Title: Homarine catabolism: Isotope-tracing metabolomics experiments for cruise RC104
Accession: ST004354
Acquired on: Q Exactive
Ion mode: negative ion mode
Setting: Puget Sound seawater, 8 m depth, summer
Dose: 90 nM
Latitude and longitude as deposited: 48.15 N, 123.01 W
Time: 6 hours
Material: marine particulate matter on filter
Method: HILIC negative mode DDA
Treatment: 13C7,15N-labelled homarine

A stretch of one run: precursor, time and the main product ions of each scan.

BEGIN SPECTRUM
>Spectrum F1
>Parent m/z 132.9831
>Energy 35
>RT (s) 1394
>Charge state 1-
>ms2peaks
132.9832  100
91.0289  10
74.9925  10
106.0398  7
65.0133  6
82.0398  3
105.0446  3
93.0001  3
92.0240  2
92.0323  2
67.0288  2
64.0180  2
68.0241  1
92.0129  1
65.9972  1
106.0285  1
68.0323  1
81.0447  1
END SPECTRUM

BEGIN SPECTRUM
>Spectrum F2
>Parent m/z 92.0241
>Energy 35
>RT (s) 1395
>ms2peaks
65.0133  100
92.0242  58
50.0024  6
END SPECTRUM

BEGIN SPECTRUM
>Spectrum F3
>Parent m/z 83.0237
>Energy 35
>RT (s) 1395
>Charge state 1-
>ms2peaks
83.0238  100
65.0132  3
68.0003  1
65.9972  1
END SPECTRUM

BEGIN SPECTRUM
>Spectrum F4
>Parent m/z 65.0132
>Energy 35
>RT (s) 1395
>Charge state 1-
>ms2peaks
65.0133  100
64.0055  3
END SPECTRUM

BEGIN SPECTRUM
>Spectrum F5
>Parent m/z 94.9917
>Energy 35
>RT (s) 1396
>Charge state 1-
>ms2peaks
94.9918  100
76.9688  55
68.0130  6
58.9707  2
78.9177  2
END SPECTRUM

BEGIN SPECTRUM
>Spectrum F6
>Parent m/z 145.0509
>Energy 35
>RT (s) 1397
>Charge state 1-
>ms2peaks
118.0399  100
145.0509  54
77.0132  10
65.0133  9
104.0241  7
105.0322  6
91.0289  4
64.0180  4
92.0241  4
90.0084  4
65.9972  3
END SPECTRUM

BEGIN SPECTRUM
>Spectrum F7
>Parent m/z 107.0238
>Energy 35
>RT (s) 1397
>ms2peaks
65.0132  100
65.9973  12
66.0085  5
64.0054  5
END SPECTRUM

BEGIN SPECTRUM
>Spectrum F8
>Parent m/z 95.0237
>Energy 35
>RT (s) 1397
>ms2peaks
76.9688  100
95.0238  16
68.0129  11
58.9707  4
78.9176  3
END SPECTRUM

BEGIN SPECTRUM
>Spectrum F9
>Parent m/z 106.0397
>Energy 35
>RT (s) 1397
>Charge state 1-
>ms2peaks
106.0399  100
65.0133  18
64.0181  10
79.0289  1
65.9974  1
60.0583  1
END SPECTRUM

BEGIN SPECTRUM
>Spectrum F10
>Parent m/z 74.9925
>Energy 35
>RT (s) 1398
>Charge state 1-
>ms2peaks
74.9926  100
72.9919  1
END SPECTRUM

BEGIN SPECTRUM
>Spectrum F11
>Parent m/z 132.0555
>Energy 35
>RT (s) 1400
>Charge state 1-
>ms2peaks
91.0289  100
132.0556  91
67.0289  66
105.0445  34
65.0133  22
81.0445  21
64.0180  8
77.0133  7
74.9926  7
50.0024  5
90.0166  3
90.0336  3
59.0126  3
END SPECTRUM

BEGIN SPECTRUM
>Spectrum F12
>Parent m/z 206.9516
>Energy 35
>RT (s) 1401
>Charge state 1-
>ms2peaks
206.9518  100
132.9832  6
74.9925  1
109.0393  1
65.9972  1
82.0397  1
136.0504  1
180.0768  1
65.0132  1
121.0394  1
83.0239  1
180.0408  1
123.0189  1
166.0616  1
164.0458  1
97.0396  1
164.0825  1
95.0237  1
END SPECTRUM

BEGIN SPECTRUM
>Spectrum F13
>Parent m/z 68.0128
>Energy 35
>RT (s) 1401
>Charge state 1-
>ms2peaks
68.0129  100
50.0024  34
65.9973  3
END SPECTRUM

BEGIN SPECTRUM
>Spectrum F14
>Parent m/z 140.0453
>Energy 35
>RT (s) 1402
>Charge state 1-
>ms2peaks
74.9925  100
82.0398  87
83.0238  42
140.0456  23
98.0346  13
98.0234  11
97.0396  6
110.0346  5
112.0503  3
98.0428  3
112.0215  3
58.0285  3
113.0347  3
END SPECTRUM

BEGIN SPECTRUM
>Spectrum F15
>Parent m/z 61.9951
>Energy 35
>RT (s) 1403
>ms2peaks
61.9871  100
61.9952  59
60.9919  1
END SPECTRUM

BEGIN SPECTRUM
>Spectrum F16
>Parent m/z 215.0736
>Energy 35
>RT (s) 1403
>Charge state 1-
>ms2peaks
215.0737  100
148.9609  23
66.9648  20
149.1156  13
65.9570  10
147.0998  7
174.9405  5
143.9997  5
144.0080  5
93.0527  4
192.9510  4
142.9964  4
188.9543  3
92.0494  3
74.9926  3
138.0385  2
188.0460  2
139.0421  2
END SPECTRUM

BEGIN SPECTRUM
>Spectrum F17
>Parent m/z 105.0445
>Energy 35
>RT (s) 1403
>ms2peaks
105.0446  100
64.0180  24
65.0133  5
78.0337  2
END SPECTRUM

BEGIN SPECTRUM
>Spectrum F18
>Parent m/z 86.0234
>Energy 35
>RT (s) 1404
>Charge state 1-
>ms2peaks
86.0236  100
68.0130  3
57.9922  3
58.0286  3
59.0126  2
END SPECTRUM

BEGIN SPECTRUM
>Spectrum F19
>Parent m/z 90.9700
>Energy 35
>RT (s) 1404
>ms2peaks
90.9701  100
50.0024  23
74.9894  9
64.0181  5
65.0133  2
END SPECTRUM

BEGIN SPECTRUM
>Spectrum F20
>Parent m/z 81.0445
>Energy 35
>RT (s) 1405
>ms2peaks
81.0446  100
65.0133  15
64.0180  5
END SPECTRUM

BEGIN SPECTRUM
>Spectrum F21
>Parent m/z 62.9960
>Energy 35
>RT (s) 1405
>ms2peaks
62.9961  100
END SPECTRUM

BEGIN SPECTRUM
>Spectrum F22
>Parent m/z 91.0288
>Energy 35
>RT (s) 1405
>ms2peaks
91.0289  100
50.0024  23
74.9895  11
64.0180  3
65.0132  2
59.9659  2
END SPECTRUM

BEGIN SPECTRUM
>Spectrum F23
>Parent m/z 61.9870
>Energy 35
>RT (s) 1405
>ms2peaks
61.9871  100
61.9952  57
60.9919  1
END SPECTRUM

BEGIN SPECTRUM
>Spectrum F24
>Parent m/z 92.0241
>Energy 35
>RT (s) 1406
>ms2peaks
65.0133  100
92.0242  53
50.0024  5
END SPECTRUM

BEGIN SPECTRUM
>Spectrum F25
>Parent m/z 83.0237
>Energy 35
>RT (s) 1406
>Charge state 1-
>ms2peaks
83.0238  100
65.0133  3
68.0003  2
65.9973  1
END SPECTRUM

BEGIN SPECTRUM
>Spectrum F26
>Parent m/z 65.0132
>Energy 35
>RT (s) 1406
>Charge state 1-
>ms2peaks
65.0133  100
64.0055  4
END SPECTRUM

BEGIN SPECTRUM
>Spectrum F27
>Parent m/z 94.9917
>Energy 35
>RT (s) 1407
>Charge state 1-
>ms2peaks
94.9918  100
76.9688  66
68.0129  11
78.9176  3
67.0289  2
58.9707  2
END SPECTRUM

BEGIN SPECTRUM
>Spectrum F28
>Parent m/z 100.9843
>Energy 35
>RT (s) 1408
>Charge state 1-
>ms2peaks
58.0286  100
56.9945  46
74.9926  30
60.9919  22
83.0238  16
57.0334  11
73.0395  10
59.0126  8
57.9922  8
59.0239  8
96.0793  6
83.1159  6
70.0559  5
73.0283  5
83.0701  5
END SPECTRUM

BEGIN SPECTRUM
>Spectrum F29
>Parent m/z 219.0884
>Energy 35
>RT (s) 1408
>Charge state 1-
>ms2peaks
219.0884  100
134.0346  63
148.0506  58
82.0397  54
65.9973  52
65.0132  51
121.0395  47
192.0769  47
74.9926  45
105.0445  45
135.0551  37
176.0461  36
192.0409  35
132.0555  33
110.0349  33
106.0396  32
97.0394  30
109.0395  30
END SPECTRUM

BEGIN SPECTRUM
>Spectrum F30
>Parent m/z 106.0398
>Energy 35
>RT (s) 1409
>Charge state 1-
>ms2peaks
106.0398  100
65.0133  18
64.0180  11
79.0289  1
65.9973  1
END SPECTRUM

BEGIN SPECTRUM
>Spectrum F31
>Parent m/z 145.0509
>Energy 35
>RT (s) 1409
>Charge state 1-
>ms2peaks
118.0399  100
145.0510  52
77.0132  11
65.0133  11
104.0241  5
91.0289  5
105.0321  5
64.0181  4
90.0085  3
END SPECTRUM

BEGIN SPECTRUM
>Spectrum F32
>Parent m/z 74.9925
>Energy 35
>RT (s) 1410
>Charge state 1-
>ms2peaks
74.9925  100
72.9919  1
END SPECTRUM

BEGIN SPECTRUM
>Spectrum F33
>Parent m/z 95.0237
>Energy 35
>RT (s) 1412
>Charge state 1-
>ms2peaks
76.9688  100
95.0238  26
68.0129  18
78.9176  5
58.9706  4
67.0290  3
END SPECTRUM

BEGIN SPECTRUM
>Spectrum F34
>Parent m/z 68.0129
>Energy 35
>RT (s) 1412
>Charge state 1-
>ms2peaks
68.0129  100
50.0024  37
65.9973  3
END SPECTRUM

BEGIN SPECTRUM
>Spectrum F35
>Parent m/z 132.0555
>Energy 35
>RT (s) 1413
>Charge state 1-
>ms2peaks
91.0289  100
132.0556  88
67.0289  65
105.0446  26
81.0446  21
65.0133  17
77.0132  8
64.0180  7
50.0024  5
90.0166  4
74.9926  4
END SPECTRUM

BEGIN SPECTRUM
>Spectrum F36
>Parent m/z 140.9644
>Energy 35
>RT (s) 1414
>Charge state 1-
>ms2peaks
74.9925  100
114.0085  3
99.0551  3
63.9613  3
END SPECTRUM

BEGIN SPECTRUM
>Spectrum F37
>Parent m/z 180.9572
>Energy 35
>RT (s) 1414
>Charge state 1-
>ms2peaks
74.9925  100
140.9645  45
158.9752  16
180.9573  4
82.0398  3
END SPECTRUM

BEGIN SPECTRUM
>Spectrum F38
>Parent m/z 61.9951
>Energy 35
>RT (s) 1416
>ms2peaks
61.9872  100
61.9952  68
60.9920  1
END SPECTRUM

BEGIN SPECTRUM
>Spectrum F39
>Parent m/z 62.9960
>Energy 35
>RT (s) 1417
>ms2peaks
62.9961  100
END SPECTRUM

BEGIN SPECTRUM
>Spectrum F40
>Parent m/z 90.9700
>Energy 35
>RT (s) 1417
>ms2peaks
90.9701  100
50.0024  34
74.9895  12
64.0180  6
65.0133  2
59.9659  1
64.0054  1
79.0412  1
END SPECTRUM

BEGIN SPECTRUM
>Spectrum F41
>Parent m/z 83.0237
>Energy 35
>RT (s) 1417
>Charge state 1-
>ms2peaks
83.0238  100
65.0133  3
68.0003  2
65.9972  1
56.0003  1
END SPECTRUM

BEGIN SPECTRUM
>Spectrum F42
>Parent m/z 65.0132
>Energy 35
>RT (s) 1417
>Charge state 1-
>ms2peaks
65.0133  100
64.0054  4
END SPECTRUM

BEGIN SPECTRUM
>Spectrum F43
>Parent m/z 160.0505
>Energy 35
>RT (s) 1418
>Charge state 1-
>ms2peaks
56.9945  100
121.0396  47
135.0553  45
122.9664  43
65.0133  38
121.0507  35
91.0289  31
140.9770  30
120.0555  30
65.9973  29
82.0398  29
135.0190  25
67.0289  19
80.9156  19
132.0556  19
81.0446  18
136.0506  17
134.0350  17
END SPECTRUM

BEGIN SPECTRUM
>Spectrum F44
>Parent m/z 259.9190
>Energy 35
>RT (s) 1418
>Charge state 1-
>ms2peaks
74.9925  100
246.9296  55
140.9645  30
259.9195  16
224.9471  12
206.9365  12
158.9748  10
75.9933  9
180.9570  7
122.0350  5
109.0393  5
65.9972  5
56.9945  5
95.0237  4
65.0133  4
188.9387  4
184.9266  4
82.0397  4
END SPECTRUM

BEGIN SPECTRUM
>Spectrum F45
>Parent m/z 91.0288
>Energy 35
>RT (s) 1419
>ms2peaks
91.0289  100
50.0024  23
74.9896  7
64.0180  4
65.0133  3
64.0054  1
59.9660  1
64.9225  1
END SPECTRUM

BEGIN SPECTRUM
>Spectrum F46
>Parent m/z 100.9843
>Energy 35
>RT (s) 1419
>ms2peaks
56.9946  100
60.9919  47
58.0286  27
74.9926  11
57.9923  8
59.0240  7
83.0239  7
END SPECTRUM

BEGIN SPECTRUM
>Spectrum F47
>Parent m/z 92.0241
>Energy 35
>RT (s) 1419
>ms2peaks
65.0133  100
92.0242  49
50.0024  5
END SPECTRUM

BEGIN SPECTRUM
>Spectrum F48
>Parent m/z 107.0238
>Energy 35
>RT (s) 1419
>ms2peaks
65.0133  100
65.9973  21
64.0054  8
66.0085  5
END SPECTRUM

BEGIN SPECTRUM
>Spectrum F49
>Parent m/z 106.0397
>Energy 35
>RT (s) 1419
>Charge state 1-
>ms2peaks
106.0398  100
65.0132  15
64.0180  12
79.0288  1
65.9973  1
END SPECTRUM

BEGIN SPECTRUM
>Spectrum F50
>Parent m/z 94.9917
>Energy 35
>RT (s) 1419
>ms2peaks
94.9917  100
76.9688  77
68.0129  15
78.9176  4
58.9707  3
50.0024  3
END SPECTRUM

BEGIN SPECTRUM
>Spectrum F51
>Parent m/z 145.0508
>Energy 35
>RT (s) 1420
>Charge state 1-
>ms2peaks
118.0399  100
145.0510  55
77.0133  14
65.0132  12
104.0242  7
64.0181  6
105.0322  5
119.0237  5
90.0085  5
91.0289  5
65.9973  4
130.0272  4
92.0242  3
56.9945  3
END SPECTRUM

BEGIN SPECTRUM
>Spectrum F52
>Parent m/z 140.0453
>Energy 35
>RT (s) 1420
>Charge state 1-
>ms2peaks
74.9925  100
82.0398  40
83.0238  20
140.0455  12
98.0347  5
97.0395  5
98.0235  4
END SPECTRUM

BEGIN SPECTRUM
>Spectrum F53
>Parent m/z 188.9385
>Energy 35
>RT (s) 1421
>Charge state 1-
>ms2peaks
188.9387  100
56.9946  95
148.9609  44
148.0507  26
162.0664  22
162.0302  16
59.9841  15
106.0399  14
65.0133  14
65.9973  13
91.0289  10
147.0666  9
121.0396  9
105.0446  9
109.0395  8
132.0557  8
134.0348  7
135.0553  7
END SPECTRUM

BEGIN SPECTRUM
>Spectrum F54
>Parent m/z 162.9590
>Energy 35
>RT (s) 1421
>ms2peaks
56.9945  100
122.9663  55
140.9770  37
121.0508  14
162.9591  14
82.0398  11
136.0505  8
121.0396  5
65.0133  4
120.0555  3
END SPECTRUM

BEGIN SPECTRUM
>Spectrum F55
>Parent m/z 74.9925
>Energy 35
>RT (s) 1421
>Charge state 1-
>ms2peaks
74.9925  100
72.9919  1
57.9922  1
END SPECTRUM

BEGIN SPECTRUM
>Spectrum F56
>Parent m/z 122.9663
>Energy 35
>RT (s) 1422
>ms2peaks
56.9946  100
81.0446  57
65.0133  39
59.9841  37
82.0286  19
122.9664  13
66.0085  9
68.0129  9
64.0180  9
96.0077  9
65.9973  9
58.0286  8
95.0238  8
67.0289  8
79.0290  7
80.0322  6
96.0441  6
95.0602  5
END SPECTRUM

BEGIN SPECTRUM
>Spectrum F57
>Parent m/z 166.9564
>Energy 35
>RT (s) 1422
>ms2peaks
82.0398  100
124.0506  59
125.0347  38
65.9974  37
110.0235  36
140.9772  36
122.9665  35
72.9920  30
83.0239  27
68.0130  26
137.0348  26
140.0243  26
82.0286  24
98.0236  23
109.0394  23
140.0459  23
81.0445  22
97.0395  22
END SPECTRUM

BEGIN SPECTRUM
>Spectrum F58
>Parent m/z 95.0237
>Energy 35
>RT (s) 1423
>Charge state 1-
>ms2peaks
76.9688  100
95.0238  31
68.0129  20
78.9176  6
58.9707  4
50.0024  3
67.0289  3
END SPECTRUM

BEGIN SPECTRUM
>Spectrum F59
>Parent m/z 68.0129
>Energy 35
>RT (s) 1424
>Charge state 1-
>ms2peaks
68.0129  100
50.0024  33
65.9973  3
END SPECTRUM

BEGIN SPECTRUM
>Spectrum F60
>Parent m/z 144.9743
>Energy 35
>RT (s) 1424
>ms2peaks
118.0400  100
56.9946  20
65.0134  14
77.0133  11
92.0243  7
105.0321  6
91.0288  5
64.0179  5
104.0243  4
76.9898  4
END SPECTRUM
